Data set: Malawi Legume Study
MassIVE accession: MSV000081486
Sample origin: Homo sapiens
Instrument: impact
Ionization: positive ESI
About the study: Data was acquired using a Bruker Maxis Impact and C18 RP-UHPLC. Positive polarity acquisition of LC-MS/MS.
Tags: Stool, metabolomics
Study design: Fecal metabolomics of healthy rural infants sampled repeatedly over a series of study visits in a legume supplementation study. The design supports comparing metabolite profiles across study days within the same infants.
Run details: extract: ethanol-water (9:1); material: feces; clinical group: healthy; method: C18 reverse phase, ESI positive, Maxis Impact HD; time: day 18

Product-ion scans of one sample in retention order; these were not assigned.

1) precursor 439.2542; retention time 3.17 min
mz: 89.0586,133.0878,144.0777,166.0899,177.1140,188.1070,199.1255,210.1182,221.1395,232.1348
Abundance: 100.0,78.7,44.9,58.5,80.6,32.1,18.4,16.5,18.2,13.7

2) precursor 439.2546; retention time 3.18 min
mz: 89.0601,111.0727,133.0875,144.0765,155.1015,166.0887,177.1108,188.1060,221.1407,437.1671
Abundance: 100.0,16.5,73.9,28.4,18.5,37.3,40.9,42.3,43.1,22.6

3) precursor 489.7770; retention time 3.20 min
mz: 89.0593,99.0447,133.0877,177.1132,252.1228,274.1418,296.1564,437.2371,481.2677,482.2723
Abundance: 41.7,33.2,100.0,41.7,57.0,37.9,46.4,46.8,71.0,40.0

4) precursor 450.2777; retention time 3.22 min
mz: 89.0592,90.0632,102.0658,133.0854,155.0985,177.1126,188.1018,199.1321,221.1404,448.2280
Abundance: 100.0,10.7,13.1,78.4,23.4,70.1,11.6,18.3,23.0,18.5

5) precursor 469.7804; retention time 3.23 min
mz: 89.0600,133.0881,144.0774,166.0914,177.1139,188.1054,210.1178,232.1302,461.2675,461.7679
Abundance: 73.5,100.0,28.2,47.4,44.0,56.0,75.7,30.2,60.4,26.3

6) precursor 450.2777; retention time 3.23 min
mz: 89.0589,102.0662,124.0810,133.0860,155.0951,177.1092,199.1223,221.1399,308.1155,448.2331
Abundance: 36.5,29.4,20.9,100.0,30.4,35.9,29.4,24.5,41.4,23.3

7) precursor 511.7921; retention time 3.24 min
mz: 89.0596,111.0463,133.0862,177.1123,230.1152,251.0836,307.1730,318.1754,503.2791,503.7777
Abundance: 78.0,24.5,71.0,30.9,15.9,17.8,22.0,18.2,93.7,100.0

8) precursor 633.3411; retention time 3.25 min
mz: 87.0433,133.0844,622.3394,622.8385,623.3516,630.3322,630.8331,631.3404,631.3856,633.3383
Abundance: 6.7,10.0,21.1,21.7,9.0,21.1,20.9,7.7,10.8,100.0

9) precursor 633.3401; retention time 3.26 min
mz: 89.0600,481.2683,622.3533,622.8093,622.8437,630.3376,630.8341,631.3378,631.8396,633.3403
Abundance: 14.7,11.1,25.2,10.3,10.0,25.2,25.2,12.2,10.0,100.0

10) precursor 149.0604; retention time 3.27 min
mz: 80.9405,128.0261,130.0360,130.0838,132.0568,136.0393,149.0615
Abundance: 4.9,11.0,8.2,6.0,9.3,4.9,100.0

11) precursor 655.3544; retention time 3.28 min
mz: 89.0586,133.0878,177.1168,644.3582,645.3644,652.3354,652.8546,653.3477,653.8323,655.3548
Abundance: 7.0,7.5,5.5,25.6,5.8,19.7,12.4,7.6,5.2,100.0

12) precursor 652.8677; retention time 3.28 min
mz: 89.0598,133.0857,283.0887,337.1048,338.1107,438.2462,462.2384,644.3664,644.8616,645.3688
Abundance: 37.7,38.8,18.8,100.0,22.8,19.2,18.8,84.3,38.1,28.6

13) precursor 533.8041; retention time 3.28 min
mz: 89.0589,111.0444,133.0861,177.1146,296.1535,481.2767,525.2922,525.7986,526.2926,533.7996
Abundance: 66.0,46.5,100.0,42.1,40.9,47.2,86.2,71.7,26.4,62.9

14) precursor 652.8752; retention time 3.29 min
mz: 89.0587,133.0862,177.1086,337.0995,437.2500,481.2660,525.2864,644.3599,644.8686,645.3582
Abundance: 43.4,34.9,33.1,100.0,25.4,31.3,20.6,86.4,45.6,37.1

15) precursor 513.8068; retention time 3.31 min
mz: 89.0617,122.0650,133.0868,177.1125,188.1026,210.1175,232.1367,319.1585,505.2928,513.8083
Abundance: 100.0,21.8,43.6,59.8,25.2,21.4,56.0,24.8,27.4,50.4

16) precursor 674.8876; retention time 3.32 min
mz: 87.0431,89.0624,133.0835,261.1290,437.2400,481.2631,664.4144,666.3754,666.8781,667.3735
Abundance: 32.3,56.5,62.9,32.3,32.6,24.8,23.5,100.0,72.4,28.9

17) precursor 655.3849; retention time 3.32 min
mz: 87.0427,89.0598,90.0639,111.0426,133.0859,177.1128,338.1054,644.3607,652.8327,652.8765
Abundance: 24.8,100.0,28.7,18.9,96.4,28.0,23.8,55.4,30.9,23.1

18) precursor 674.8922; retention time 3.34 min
mz: 87.0430,89.0576,95.0454,133.0873,287.1465,382.2224,481.2543,481.2769,666.3686,666.8713
Abundance: 35.5,37.5,26.3,100.0,23.0,27.0,29.7,32.4,86.1,57.4

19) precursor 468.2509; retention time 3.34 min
mz: 89.0609,133.0856,211.1213,270.1298,271.1506,285.1631,343.1664,344.1724,345.1781,468.2478
Abundance: 17.9,17.4,18.7,16.3,17.7,44.7,17.1,76.2,34.0,100.0

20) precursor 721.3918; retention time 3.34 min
mz: 133.0823,703.2783,710.3931,710.8881,718.3918,718.8788,718.9171,719.4075,719.8745,721.3881
Abundance: 16.0,11.2,15.3,13.2,16.5,27.5,29.4,29.2,13.6,100.0

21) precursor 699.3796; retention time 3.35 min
mz: 89.0602,133.0864,177.1119,688.3911,688.8860,689.3914,696.3700,696.8762,697.3828,699.3777
Abundance: 9.1,15.8,11.1,39.0,18.6,15.3,31.2,28.9,19.1,100.0

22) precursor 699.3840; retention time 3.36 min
mz: 89.0580,133.0869,177.1132,393.2110,688.3915,688.8919,696.3686,696.8816,697.4022,699.3802
Abundance: 13.7,22.5,11.1,8.7,28.5,20.3,28.7,43.1,24.1,100.0

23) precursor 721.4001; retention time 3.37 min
mz: 89.0590,133.0858,177.1135,710.4012,710.9065,711.3945,718.3823,718.8844,718.8997,719.4117
Abundance: 67.7,62.9,25.7,100.0,69.4,63.5,71.6,77.2,80.8,79.2

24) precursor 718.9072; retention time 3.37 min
mz: 89.0599,133.0836,177.1142,277.0955,349.2005,710.4002,710.8972,711.3970,716.8940,718.9077
Abundance: 24.4,33.3,37.9,19.7,16.4,51.2,32.5,20.8,17.4,100.0

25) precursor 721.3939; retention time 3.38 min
mz: 87.0423,89.0601,133.0859,710.3995,710.9045,711.4032,718.3817,718.8933,719.4069,721.3947
Abundance: 7.1,14.0,20.0,30.9,29.2,10.7,34.4,31.1,26.2,100.0

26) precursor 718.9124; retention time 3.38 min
mz: 89.0586,133.0876,177.1125,305.1592,525.2917,707.9303,708.4230,710.4030,710.9017,711.4062
Abundance: 25.5,100.0,22.0,18.3,19.0,38.3,26.5,70.3,77.8,28.3

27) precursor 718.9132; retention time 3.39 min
mz: 89.0591,133.0869,177.1104,481.2655,525.2910,707.9224,710.3931,710.9122,711.4100,718.9054
Abundance: 49.6,91.7,45.2,38.9,44.0,46.0,65.1,74.6,43.3,100.0

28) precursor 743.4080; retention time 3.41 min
mz: 89.0588,133.0885,481.2607,732.4212,732.9160,733.4175,740.3987,740.9216,741.4306,743.4050
Abundance: 12.1,18.7,8.6,20.8,19.1,11.0,18.5,33.5,26.8,100.0

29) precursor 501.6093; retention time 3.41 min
mz: 89.0603,133.0870,189.0430,251.0872,278.0959,305.1543,393.2078,482.2631,492.2633,501.6044
Abundance: 100.0,89.6,29.1,47.3,31.9,47.3,30.2,36.3,28.0,89.6

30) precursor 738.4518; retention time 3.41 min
mz: 89.0586,133.0862,393.2081,481.2628,525.2862,729.9344,730.4413,732.4135,732.9165,733.4310
Abundance: 67.5,68.2,32.2,39.9,23.4,63.3,34.6,100.0,80.8,30.4
